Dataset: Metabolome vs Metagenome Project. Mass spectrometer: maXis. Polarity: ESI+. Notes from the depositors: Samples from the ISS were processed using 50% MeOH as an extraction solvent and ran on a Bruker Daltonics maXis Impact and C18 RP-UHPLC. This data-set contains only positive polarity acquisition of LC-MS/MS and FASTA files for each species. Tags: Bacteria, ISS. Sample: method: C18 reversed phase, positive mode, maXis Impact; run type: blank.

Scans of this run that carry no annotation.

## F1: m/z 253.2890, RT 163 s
strong (>30%): 198.930 216.941 234.951
medium (5-30%): 115.955 117.059 140.051 142.048 196.994 197.140 199.926 205.160 217.943 235.947 239.938

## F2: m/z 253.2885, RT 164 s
strong (>30%): 198.933 216.942 234.951
medium (5-30%): 95.089 191.014 195.908 198.975 199.931 200.924 208.929 213.047 218.935 235.951 236.946

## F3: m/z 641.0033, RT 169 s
strong (>30%): 582.028 602.021 603.027
medium (5-30%): 227.988 338.999 378.148 439.379 440.980 446.876 448.442 455.996 517.777 540.018 622.026

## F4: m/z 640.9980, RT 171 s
strong (>30%): 541.019 602.027 603.011
medium (5-30%): 274.930 291.936 361.863 384.834 401.884 444.844 457.991 466.013 519.996 533.853 600.832

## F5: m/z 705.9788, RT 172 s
strong (>30%): 644.005
medium (5-30%): 581.744 582.014 587.039 602.023 602.125 608.790 622.024 644.082 645.016 646.017 657.964 685.967 705.969

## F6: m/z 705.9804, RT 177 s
strong (>30%): 644.008
medium (5-30%): 156.891 430.854 480.848 488.344 520.902 586.736 590.807 602.016 613.236 645.012 646.017 703.964 705.971

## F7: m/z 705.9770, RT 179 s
strong (>30%): 644.008 705.982
medium (5-30%): 84.960 399.052 417.848 494.319 540.007 564.526 582.012 583.060 597.372 602.036 622.033 645.017

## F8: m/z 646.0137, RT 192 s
strong (>30%): 644.009
medium (5-30%): 179.120 235.145 280.063 349.827 375.847 376.919 426.852 454.740 478.832 495.093 499.913 611.761 646.009

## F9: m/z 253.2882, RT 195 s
strong (>30%): 198.927 234.951
medium (5-30%): 62.019 77.041 98.991 133.021 157.986 158.931 170.954 195.919 208.922 216.934 230.163 235.084

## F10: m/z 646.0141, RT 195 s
strong (>30%): 644.010
medium (5-30%): 173.095 331.219 336.916 345.368 394.348 437.198 442.840 459.326 526.356 532.802 537.280 626.212 635.263

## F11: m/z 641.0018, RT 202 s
strong (>30%): 602.023
medium (5-30%): 359.828 373.963 374.969 427.875 453.478 487.475 517.997 522.002 562.015 582.033 603.024 604.034 630.997

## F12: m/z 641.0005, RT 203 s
strong (>30%): 602.018
medium (5-30%): 274.917 289.986 295.086 298.099 427.859 435.881 458.193 495.827 518.008 603.011 603.018 630.992 638.000
